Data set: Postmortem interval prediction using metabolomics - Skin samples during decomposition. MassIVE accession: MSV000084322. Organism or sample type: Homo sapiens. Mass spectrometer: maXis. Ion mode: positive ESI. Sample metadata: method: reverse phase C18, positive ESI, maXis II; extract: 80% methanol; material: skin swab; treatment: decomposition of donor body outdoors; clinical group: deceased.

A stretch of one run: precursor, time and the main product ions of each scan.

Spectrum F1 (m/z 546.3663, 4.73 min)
337.102(1.00)
338.104(0.21)
233.077(0.15)
233.042(0.06)
544.300(0.06)
261.106(0.04)
529.299(0.03)
307.186(0.03)
346.131(0.03)
228.129(0.03)
401.203(0.03)
543.245(0.03)
341.161(0.03)
199.150(0.03)
295.190(0.03)
530.303(0.03)
307.124(0.02)
334.183(0.02)

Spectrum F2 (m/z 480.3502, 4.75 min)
198.185(1.00)
480.351(0.48)
199.191(0.11)
233.077(0.03)
326.221(0.02)
200.188(0.02)
242.211(0.02)
241.190(0.01)
227.075(0.01)
133.089(0.01)
326.125(0.01)

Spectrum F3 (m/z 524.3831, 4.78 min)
198.183(1.00)
524.376(0.82)
241.176(0.11)
199.179(0.11)
521.302(0.06)
370.250(0.04)
522.314(0.04)
241.142(0.04)
253.112(0.03)
109.107(0.03)
223.135(0.03)
522.236(0.03)
283.154(0.03)
263.150(0.03)
330.267(0.03)
468.299(0.03)
195.101(0.03)
262.119(0.03)

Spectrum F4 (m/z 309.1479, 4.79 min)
309.147(1.00)
291.198(0.32)
292.197(0.19)
307.190(0.15)
235.083(0.13)
194.128(0.13)
159.085(0.12)
275.198(0.12)
195.105(0.11)
267.097(0.11)
147.118(0.10)
133.059(0.10)
188.073(0.10)
237.220(0.10)
293.216(0.09)
146.036(0.09)
255.109(0.09)
161.063(0.08)

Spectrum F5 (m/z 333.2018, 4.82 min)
333.200(1.00)
149.062(0.41)
183.142(0.09)
315.122(0.08)
295.227(0.06)
219.046(0.06)
150.064(0.05)
331.178(0.05)
150.015(0.05)
151.108(0.04)
279.236(0.04)
316.112(0.04)
301.217(0.04)
285.036(0.04)
303.100(0.04)
125.099(0.04)
331.154(0.04)
321.080(0.04)

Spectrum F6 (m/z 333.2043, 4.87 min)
333.201(1.00)
149.059(0.26)
331.184(0.07)
149.033(0.07)
279.229(0.05)
171.131(0.05)
175.088(0.03)
151.100(0.03)
103.080(0.03)
250.102(0.03)
285.061(0.03)
167.019(0.03)
123.040(0.03)
310.186(0.03)
211.105(0.03)
265.211(0.03)
150.058(0.03)
205.050(0.02)

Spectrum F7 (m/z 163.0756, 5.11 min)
163.073(1.00)
105.036(0.28)
106.040(0.15)

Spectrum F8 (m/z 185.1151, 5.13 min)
185.114(1.00)
123.076(0.11)
166.096(0.11)
85.101(0.09)
101.058(0.09)
97.074(0.09)
165.060(0.08)
167.097(0.08)
161.061(0.06)

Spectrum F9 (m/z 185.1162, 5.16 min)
185.115(1.00)
127.143(0.20)
165.989(0.18)
85.105(0.14)
169.087(0.13)
167.145(0.11)
156.085(0.10)
153.093(0.09)
170.054(0.07)
166.099(0.07)
81.987(0.04)

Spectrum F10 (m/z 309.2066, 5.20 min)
291.192(1.00)
264.213(0.35)
292.184(0.27)
95.085(0.23)
275.192(0.23)
163.091(0.21)
307.180(0.21)
307.145(0.20)
122.085(0.19)
123.087(0.18)
173.100(0.18)
127.080(0.17)
133.100(0.17)
217.067(0.16)
149.095(0.16)
275.215(0.16)
105.071(0.16)
119.090(0.15)

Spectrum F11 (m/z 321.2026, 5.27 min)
321.202(1.00)
221.118(0.18)
319.187(0.11)
191.053(0.10)
319.219(0.10)
123.086(0.10)
176.093(0.10)
177.066(0.09)
192.116(0.09)
277.137(0.09)
285.149(0.09)
129.077(0.09)
86.070(0.08)
319.251(0.08)
185.098(0.07)
153.087(0.07)
229.159(0.07)
175.128(0.07)

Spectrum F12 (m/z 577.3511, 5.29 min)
337.104(1.00)
577.349(0.93)
365.135(0.66)
261.109(0.58)
574.390(0.52)
575.398(0.34)
575.322(0.31)
338.105(0.28)
335.220(0.19)
366.137(0.17)
336.222(0.13)
245.139(0.07)
262.121(0.07)
267.160(0.07)
277.216(0.06)
161.098(0.05)
337.233(0.05)
310.243(0.05)

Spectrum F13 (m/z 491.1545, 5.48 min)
334.094(1.00)
149.063(0.82)
105.034(0.59)
475.101(0.45)
389.078(0.31)
160.990(0.27)
197.011(0.19)
178.997(0.18)
371.079(0.16)
285.060(0.16)
476.117(0.14)
489.250(0.12)
267.056(0.11)
149.036(0.10)
476.092(0.10)
180.002(0.10)
345.052(0.09)
161.997(0.08)

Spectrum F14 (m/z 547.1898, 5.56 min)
337.103(1.00)
338.110(0.20)
233.077(0.14)
545.338(0.10)
239.137(0.03)
337.167(0.02)
91.055(0.02)
515.318(0.02)
544.338(0.02)
177.090(0.02)
135.118(0.02)
303.197(0.02)
237.081(0.02)
415.217(0.02)
545.208(0.02)
203.186(0.02)
368.192(0.02)
196.146(0.02)

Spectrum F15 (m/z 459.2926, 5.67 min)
459.295(1.00)
199.098(0.06)
319.715(0.05)
193.120(0.05)
105.034(0.04)
356.200(0.04)
227.139(0.04)
344.183(0.04)
347.277(0.04)
111.080(0.04)
324.717(0.04)
149.138(0.03)
299.200(0.03)
299.226(0.03)
442.351(0.03)
301.113(0.03)
162.100(0.03)
179.118(0.03)

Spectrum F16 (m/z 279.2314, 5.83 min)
233.137(1.00)
244.224(0.93)
178.071(0.92)
223.165(0.92)
98.984(0.86)
95.089(0.85)
109.098(0.80)
131.086(0.76)
239.172(0.68)
209.144(0.67)
224.181(0.67)
233.227(0.67)
119.085(0.65)
175.105(0.65)
123.119(0.64)
195.099(0.62)
235.119(0.62)
237.159(0.62)

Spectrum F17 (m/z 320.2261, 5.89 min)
320.227(1.00)
301.206(0.42)
151.094(0.07)
295.190(0.06)
164.149(0.06)
165.124(0.05)
148.119(0.05)
318.224(0.05)
164.943(0.04)
159.102(0.04)
285.212(0.04)
279.090(0.03)
303.198(0.03)
302.210(0.03)
89.076(0.03)
273.098(0.02)
184.805(0.02)

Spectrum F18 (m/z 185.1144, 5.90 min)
185.118(1.00)
158.157(0.14)
166.088(0.12)
163.112(0.09)

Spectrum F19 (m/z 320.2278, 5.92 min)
301.216(1.00)
320.227(1.00)
302.227(0.34)
123.076(0.19)
231.113(0.12)
163.079(0.11)
175.151(0.10)
302.168(0.09)
303.175(0.05)

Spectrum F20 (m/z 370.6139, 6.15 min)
105.034(1.00)
163.076(0.96)
353.266(0.21)
368.139(0.14)
139.115(0.12)
211.132(0.11)
164.074(0.11)
163.043(0.11)
293.015(0.10)
337.305(0.09)
190.008(0.09)
81.035(0.09)
106.023(0.08)
316.998(0.08)
189.160(0.08)
203.186(0.08)
255.011(0.08)
280.135(0.08)

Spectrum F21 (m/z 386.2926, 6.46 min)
345.216(1.00)
148.061(0.90)
130.048(0.66)
233.077(0.22)
239.236(0.20)
368.282(0.18)
240.243(0.16)
155.035(0.15)
346.180(0.13)
235.242(0.13)
84.035(0.12)
193.118(0.11)
227.206(0.10)
363.221(0.10)
130.026(0.10)
227.122(0.10)
336.221(0.10)
102.060(0.09)

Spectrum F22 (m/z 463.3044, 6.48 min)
463.300(1.00)
227.200(0.18)
461.282(0.08)
337.162(0.06)
423.197(0.05)
227.156(0.05)
197.146(0.04)
303.130(0.04)
461.207(0.04)
163.109(0.04)
447.266(0.04)
227.173(0.04)
282.200(0.04)
446.347(0.03)
337.098(0.03)
123.065(0.03)
331.250(0.03)
261.174(0.03)

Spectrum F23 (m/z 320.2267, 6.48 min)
320.228(1.00)
98.984(0.25)
97.104(0.16)
211.203(0.15)
155.140(0.15)
163.152(0.15)
283.264(0.14)
175.079(0.13)
303.236(0.13)
299.134(0.10)
183.097(0.10)
303.148(0.04)

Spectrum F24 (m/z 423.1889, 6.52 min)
421.297(1.00)
420.276(0.54)
111.083(0.45)
324.144(0.39)
95.052(0.36)
343.232(0.36)
210.181(0.35)
293.206(0.34)
403.304(0.33)
180.990(0.32)
293.105(0.32)
397.765(0.31)
367.171(0.30)
378.285(0.30)
127.072(0.29)
193.106(0.29)
365.147(0.29)
309.215(0.27)

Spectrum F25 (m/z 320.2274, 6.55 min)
320.225(1.00)
98.986(0.15)
283.268(0.15)
318.329(0.12)
115.029(0.12)
285.037(0.10)
98.937(0.09)
257.088(0.08)
253.122(0.07)
237.003(0.07)
201.107(0.05)
273.180(0.04)

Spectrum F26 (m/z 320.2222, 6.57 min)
98.984(1.00)
99.078(0.60)
318.154(0.60)
150.073(0.42)
107.090(0.35)
154.024(0.35)
318.211(0.34)
186.991(0.32)
233.066(0.28)
315.777(0.16)

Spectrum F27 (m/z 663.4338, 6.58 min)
663.429(1.00)
365.133(0.50)
366.141(0.14)
163.075(0.08)
337.106(0.07)
661.404(0.07)
171.130(0.05)
98.984(0.05)
365.230(0.04)
661.361(0.04)
661.319(0.04)
338.118(0.04)
660.411(0.04)
323.225(0.03)
367.162(0.03)
333.183(0.03)
367.200(0.03)
463.244(0.03)

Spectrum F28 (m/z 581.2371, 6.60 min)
581.237(1.00)
361.127(0.19)
579.351(0.15)
561.371(0.11)
579.379(0.10)
261.114(0.09)
241.211(0.08)
163.073(0.08)
361.084(0.07)
133.082(0.06)
171.134(0.06)
265.145(0.06)
459.180(0.06)
267.160(0.05)
239.046(0.05)
306.251(0.05)
177.114(0.05)
362.125(0.05)

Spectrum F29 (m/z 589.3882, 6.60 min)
589.392(1.00)
586.425(0.35)
587.431(0.27)
587.371(0.14)
586.370(0.12)
319.231(0.09)
586.318(0.08)
171.122(0.07)
342.206(0.04)
587.230(0.04)
87.041(0.04)
523.275(0.04)
570.318(0.04)
193.083(0.04)
584.356(0.04)
168.111(0.04)
261.117(0.04)
319.206(0.03)

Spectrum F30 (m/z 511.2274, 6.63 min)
511.225(1.00)
227.198(0.50)
509.326(0.15)
389.182(0.15)
299.250(0.13)
211.089(0.11)
300.281(0.11)
98.991(0.10)
228.212(0.09)
255.180(0.09)
213.092(0.09)
168.112(0.09)
173.116(0.09)
389.119(0.08)
508.330(0.08)
374.244(0.07)
493.297(0.07)
171.112(0.07)

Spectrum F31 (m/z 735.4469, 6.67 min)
735.448(1.00)
501.257(0.13)
434.275(0.06)
732.412(0.06)
733.464(0.05)
732.483(0.05)
197.129(0.04)
325.189(0.04)
393.158(0.04)
321.128(0.04)
439.289(0.04)
206.185(0.04)
187.095(0.03)
227.124(0.03)
285.209(0.03)
122.064(0.03)
572.293(0.03)
732.368(0.03)

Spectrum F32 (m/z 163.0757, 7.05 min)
163.073(1.00)
105.034(0.25)

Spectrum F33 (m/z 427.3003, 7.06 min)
427.295(1.00)
281.138(0.17)
225.081(0.14)
355.208(0.08)
76.075(0.06)
425.285(0.06)
197.075(0.06)
195.095(0.06)
309.216(0.05)
365.055(0.05)
171.086(0.05)
393.287(0.05)
223.186(0.04)
299.147(0.04)
227.132(0.04)
243.088(0.04)
195.062(0.04)
244.028(0.04)

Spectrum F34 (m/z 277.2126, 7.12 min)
277.210(1.00)
121.092(0.15)
259.163(0.14)
260.209(0.13)
135.121(0.12)

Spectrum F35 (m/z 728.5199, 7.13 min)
171.135(1.00)
728.509(0.59)
373.246(0.30)
395.228(0.21)
255.222(0.19)
374.255(0.17)
227.130(0.15)
337.105(0.12)
377.300(0.09)
417.302(0.09)
418.303(0.09)
378.319(0.09)
375.263(0.09)
172.134(0.08)
343.109(0.08)
725.478(0.08)
451.287(0.07)
599.349(0.07)

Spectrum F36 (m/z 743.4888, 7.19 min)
743.491(1.00)
463.250(0.03)
433.301(0.02)
253.216(0.02)
395.225(0.02)
227.190(0.02)
269.226(0.02)
741.533(0.02)
575.381(0.01)
307.271(0.01)
175.102(0.01)
433.275(0.01)
259.118(0.01)
445.224(0.01)
310.299(0.01)
225.099(0.01)
233.098(0.01)
391.060(0.01)

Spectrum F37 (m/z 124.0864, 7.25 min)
124.089(1.00)
97.099(0.23)

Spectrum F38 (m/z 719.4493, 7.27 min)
719.455(1.00)
365.129(0.18)
366.140(0.09)
716.432(0.09)
717.450(0.09)
373.241(0.07)
717.400(0.05)
717.516(0.05)
255.218(0.05)
716.487(0.04)
365.024(0.04)
269.152(0.04)
87.046(0.04)
307.254(0.04)
443.215(0.04)
367.248(0.03)
173.015(0.03)
361.274(0.03)

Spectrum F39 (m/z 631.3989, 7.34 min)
631.404(1.00)
629.403(0.07)
351.239(0.04)
337.113(0.04)
98.985(0.03)
351.272(0.03)
185.117(0.03)
403.192(0.03)
265.181(0.03)
611.476(0.03)
229.166(0.02)
615.467(0.02)
628.412(0.02)
173.083(0.02)
239.130(0.02)
629.342(0.02)
171.140(0.02)
365.099(0.02)

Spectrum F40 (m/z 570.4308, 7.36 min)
570.429(1.00)
568.392(0.08)
567.390(0.05)
227.206(0.04)
568.327(0.03)
255.230(0.02)
117.097(0.02)
368.349(0.02)
568.434(0.02)
261.102(0.02)
407.271(0.02)
294.159(0.02)
554.332(0.02)
553.393(0.02)
299.233(0.02)
228.200(0.02)
293.216(0.02)
439.183(0.02)

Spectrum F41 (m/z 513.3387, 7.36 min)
513.336(1.00)
283.260(0.05)
441.290(0.03)
255.238(0.02)
511.308(0.02)
256.224(0.02)
452.315(0.02)
256.258(0.02)
199.184(0.02)
337.166(0.02)
91.937(0.01)
439.244(0.01)
369.225(0.01)
111.043(0.01)
207.169(0.01)
284.993(0.01)
443.259(0.01)
263.234(0.01)

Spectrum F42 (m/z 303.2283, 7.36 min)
145.086(1.00)
261.098(0.97)
89.022(0.75)
173.095(0.63)
284.214(0.54)
285.243(0.51)
300.219(0.20)

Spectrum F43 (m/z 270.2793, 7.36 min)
270.279(1.00)
247.233(0.15)
186.197(0.15)
229.195(0.15)
129.094(0.13)
251.227(0.13)
237.136(0.09)

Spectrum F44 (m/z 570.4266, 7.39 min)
570.432(1.00)
89.060(0.30)
227.201(0.30)
261.129(0.23)
568.392(0.20)
533.339(0.18)
309.267(0.17)
567.401(0.17)
219.074(0.16)
368.306(0.16)
567.373(0.15)
553.343(0.15)
251.181(0.14)
568.473(0.14)
109.110(0.14)
554.356(0.14)
250.148(0.13)
310.267(0.13)

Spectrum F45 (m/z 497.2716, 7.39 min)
497.271(1.00)
441.207(0.24)
495.304(0.12)
385.146(0.11)
163.034(0.11)
323.296(0.11)
395.315(0.11)
339.134(0.10)
481.345(0.10)
494.347(0.10)
495.257(0.10)
211.086(0.09)
458.377(0.09)
227.126(0.09)
171.091(0.09)
221.160(0.09)
481.305(0.09)
247.184(0.08)

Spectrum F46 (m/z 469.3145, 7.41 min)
469.316(1.00)
283.253(0.09)
325.203(0.06)
107.090(0.06)
283.276(0.06)
412.378(0.05)
155.097(0.05)
239.225(0.05)
467.325(0.05)
235.133(0.04)
451.356(0.04)
97.066(0.04)
252.241(0.04)
85.101(0.04)
157.104(0.03)
293.209(0.03)
301.311(0.03)
453.324(0.03)

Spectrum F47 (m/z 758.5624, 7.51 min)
283.260(1.00)
758.567(0.63)
284.268(0.29)
133.083(0.09)
255.240(0.09)
253.214(0.08)
756.467(0.08)
256.924(0.07)
449.291(0.07)
284.242(0.07)
165.078(0.07)
353.223(0.07)
310.311(0.07)
283.123(0.06)
359.170(0.06)
163.109(0.06)
489.203(0.06)
697.333(0.06)

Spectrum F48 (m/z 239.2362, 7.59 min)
95.085(1.00)
163.075(0.91)
239.233(0.56)
109.100(0.45)
110.102(0.42)
123.111(0.39)
97.094(0.35)
137.120(0.32)
85.098(0.31)
111.120(0.23)
177.119(0.22)
81.073(0.22)
221.191(0.22)
140.137(0.21)
105.036(0.21)
83.088(0.20)
179.094(0.18)
164.070(0.16)

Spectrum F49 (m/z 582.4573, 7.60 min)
283.261(1.00)
284.262(0.22)
565.417(0.14)
565.374(0.06)
337.098(0.06)
255.232(0.05)
163.074(0.04)
566.363(0.04)
451.168(0.04)
267.167(0.03)
267.143(0.03)
521.415(0.03)
579.379(0.03)
265.154(0.03)
525.371(0.03)
319.130(0.03)
177.093(0.03)
295.020(0.03)

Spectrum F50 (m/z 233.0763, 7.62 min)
233.077(1.00)
178.094(0.09)

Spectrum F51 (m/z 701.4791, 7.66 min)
701.476(1.00)
698.449(0.06)
699.467(0.05)
184.069(0.04)
699.399(0.03)
698.523(0.01)
419.225(0.01)
284.261(0.01)
310.286(0.01)
351.228(0.01)
351.271(0.01)
337.150(0.01)
419.190(0.01)
243.056(0.01)
199.162(0.01)
339.286(0.01)
495.244(0.01)
681.504(0.01)

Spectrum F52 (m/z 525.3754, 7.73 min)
525.374(1.00)
523.355(0.16)
211.093(0.02)
227.195(0.01)
267.126(0.01)
313.289(0.01)
211.063(0.01)
522.603(0.01)
205.124(0.01)
91.051(0.01)
210.075(0.01)
329.140(0.01)
345.232(0.01)
222.090(0.01)
229.148(0.01)
137.100(0.01)
309.208(0.01)
384.420(0.01)

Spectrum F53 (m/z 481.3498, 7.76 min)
481.348(1.00)
479.340(0.08)
125.098(0.05)
189.114(0.04)
95.088(0.03)
97.099(0.03)
98.983(0.03)
227.125(0.03)
138.143(0.03)
249.201(0.02)
195.142(0.02)
324.211(0.02)
154.095(0.02)
309.200(0.02)
294.212(0.02)
245.223(0.02)
197.141(0.02)
199.131(0.02)

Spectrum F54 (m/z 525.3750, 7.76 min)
525.377(1.00)
523.360(0.71)
227.130(0.05)
245.140(0.04)
339.279(0.04)
227.190(0.04)
313.274(0.03)
523.586(0.03)
253.222(0.03)
190.164(0.03)
199.179(0.03)
255.237(0.03)
510.341(0.03)
97.102(0.03)
112.080(0.03)
297.208(0.03)
517.806(0.03)
203.152(0.03)

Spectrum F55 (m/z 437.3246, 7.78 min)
437.327(1.00)
435.297(0.11)
173.117(0.07)
397.239(0.07)
195.112(0.06)
273.166(0.06)
109.068(0.06)
191.183(0.05)
167.074(0.05)
199.174(0.05)
98.973(0.05)
211.109(0.04)
379.301(0.04)
261.196(0.04)
109.030(0.04)
156.138(0.04)
341.096(0.04)
275.092(0.03)

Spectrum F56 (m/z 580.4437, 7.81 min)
580.439(1.00)
199.170(0.96)
171.135(0.82)
299.151(0.33)
563.372(0.30)
200.168(0.28)
563.398(0.23)
340.288(0.22)
339.293(0.21)
577.372(0.20)
297.272(0.17)
110.110(0.13)
297.222(0.12)
561.430(0.12)
255.226(0.12)
564.405(0.11)
519.213(0.11)
96.090(0.10)

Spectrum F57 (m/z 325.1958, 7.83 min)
325.197(1.00)
266.255(0.25)
265.252(0.23)
283.266(0.23)
247.248(0.17)
98.982(0.15)
129.091(0.15)
123.121(0.11)
310.186(0.11)
199.172(0.10)
87.068(0.10)
269.147(0.10)
167.122(0.09)
265.211(0.09)
263.258(0.09)
227.175(0.08)
139.151(0.07)
171.133(0.07)

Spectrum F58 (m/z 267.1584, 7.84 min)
135.106(1.00)
265.138(0.96)
209.194(0.89)
265.263(0.89)

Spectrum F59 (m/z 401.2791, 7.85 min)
401.275(1.00)
399.300(0.11)
261.127(0.08)
231.182(0.05)
323.253(0.05)
269.248(0.04)
125.099(0.04)
365.880(0.03)
343.265(0.02)
297.267(0.02)
397.070(0.01)

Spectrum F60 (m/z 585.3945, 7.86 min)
585.389(1.00)
236.999(0.11)
283.143(0.10)
564.344(0.09)
283.254(0.08)
583.435(0.07)
233.118(0.07)
97.056(0.07)
256.236(0.07)
441.212(0.06)
149.132(0.06)
178.105(0.06)
287.156(0.06)
582.440(0.05)
564.380(0.05)
509.374(0.05)
179.058(0.05)
299.156(0.05)

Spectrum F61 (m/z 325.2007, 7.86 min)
325.201(1.00)
265.260(0.21)
248.251(0.16)
283.274(0.16)
121.108(0.14)
323.298(0.13)
97.067(0.12)
184.120(0.12)
247.239(0.11)
267.217(0.11)
157.113(0.09)
185.156(0.08)
283.243(0.08)
209.200(0.07)
211.110(0.07)
265.148(0.06)
98.983(0.06)
107.079(0.06)

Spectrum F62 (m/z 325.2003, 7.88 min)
98.982(1.00)
170.153(0.99)
265.249(0.86)
112.086(0.57)
109.111(0.56)
85.099(0.54)
167.148(0.50)
215.180(0.50)
205.197(0.48)
293.247(0.48)
137.127(0.47)
126.119(0.46)
261.222(0.45)
228.168(0.44)
125.099(0.43)
284.270(0.43)
270.099(0.39)
210.100(0.37)

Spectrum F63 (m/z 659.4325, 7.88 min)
659.429(1.00)
657.437(0.26)
98.988(0.08)
283.151(0.06)
117.091(0.06)
603.394(0.05)
233.152(0.05)
248.027(0.05)
291.204(0.05)
281.157(0.05)
292.131(0.05)
189.115(0.05)
177.126(0.05)
656.469(0.05)
379.292(0.05)
471.150(0.04)
175.109(0.04)
276.158(0.04)

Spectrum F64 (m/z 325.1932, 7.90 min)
325.196(1.00)
265.253(0.17)
247.242(0.13)
98.984(0.13)
283.251(0.10)
154.094(0.09)
284.269(0.09)
285.277(0.08)
211.992(0.07)
242.198(0.07)
116.987(0.06)
226.865(0.02)
271.237(0.02)
170.157(0.02)

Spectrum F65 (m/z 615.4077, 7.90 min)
615.408(1.00)
613.419(0.14)
163.071(0.03)
427.355(0.03)
403.296(0.02)
425.273(0.02)
297.225(0.02)
612.484(0.02)
612.378(0.02)
181.045(0.02)
227.208(0.02)
101.100(0.02)
612.418(0.02)
297.197(0.02)
189.094(0.02)
261.112(0.02)
498.257(0.02)
87.039(0.02)

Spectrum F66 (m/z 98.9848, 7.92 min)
98.984(1.00)
99.057(0.11)
99.206(0.03)

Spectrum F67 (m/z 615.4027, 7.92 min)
615.410(1.00)
613.424(0.15)
613.388(0.15)
227.203(0.11)
239.148(0.09)
98.982(0.09)
233.077(0.09)
427.365(0.07)
87.049(0.07)
281.023(0.06)
165.121(0.06)
187.105(0.06)
131.033(0.06)
241.149(0.06)
167.091(0.06)
311.218(0.05)
133.090(0.05)
319.223(0.05)

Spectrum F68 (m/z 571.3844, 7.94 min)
571.379(1.00)
257.019(0.08)
375.194(0.07)
569.291(0.05)
569.413(0.05)
411.284(0.04)
283.271(0.04)
569.378(0.04)
175.134(0.03)
315.140(0.03)
277.209(0.03)
117.074(0.03)
365.139(0.03)
345.232(0.03)
166.032(0.03)
568.230(0.03)
239.017(0.03)
252.150(0.03)

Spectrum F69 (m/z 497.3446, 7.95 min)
497.346(1.00)
454.311(0.09)
111.081(0.08)
125.100(0.08)
253.239(0.08)
305.267(0.08)
233.116(0.07)
272.245(0.07)
313.092(0.07)
261.168(0.07)
283.225(0.06)
481.415(0.06)
482.369(0.06)
284.268(0.06)
413.276(0.06)
494.551(0.06)
495.348(0.05)
323.297(0.05)

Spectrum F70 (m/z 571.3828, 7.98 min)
571.385(1.00)
313.092(0.62)
209.007(0.54)
569.385(0.33)
227.175(0.30)
369.151(0.30)
257.027(0.28)
165.020(0.26)
424.199(0.24)
183.026(0.21)
568.385(0.21)
449.296(0.20)
209.115(0.18)
443.195(0.18)
239.024(0.18)
315.128(0.16)
210.976(0.15)
195.130(0.15)

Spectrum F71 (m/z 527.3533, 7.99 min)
527.352(1.00)
525.385(0.11)
397.324(0.07)
507.361(0.07)
163.086(0.06)
524.378(0.06)
253.142(0.06)
137.096(0.06)
229.145(0.06)
524.329(0.06)
509.372(0.05)
213.112(0.05)
316.257(0.05)
119.097(0.05)
217.192(0.05)
123.043(0.05)
449.329(0.05)
525.250(0.05)

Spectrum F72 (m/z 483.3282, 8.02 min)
483.330(1.00)
173.155(0.12)
173.095(0.06)
465.336(0.06)
233.174(0.05)
109.062(0.05)
225.148(0.05)
245.184(0.05)
221.119(0.04)
246.118(0.04)
466.366(0.04)
229.148(0.04)
325.135(0.04)
371.261(0.04)
311.257(0.04)
405.344(0.04)
229.084(0.04)
481.234(0.03)

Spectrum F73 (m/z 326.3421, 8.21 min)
256.247(1.00)
187.147(0.83)
256.267(0.83)
166.153(0.64)
256.286(0.64)
285.271(0.59)
307.236(0.46)

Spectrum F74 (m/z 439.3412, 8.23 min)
98.985(1.00)
239.142(0.27)
401.282(0.26)
379.297(0.14)
380.293(0.13)
117.002(0.09)
257.135(0.08)
209.125(0.08)
133.106(0.07)
151.153(0.07)
245.186(0.07)
246.143(0.07)
189.089(0.07)
379.186(0.07)
422.256(0.07)
226.214(0.06)
380.243(0.06)
381.296(0.06)
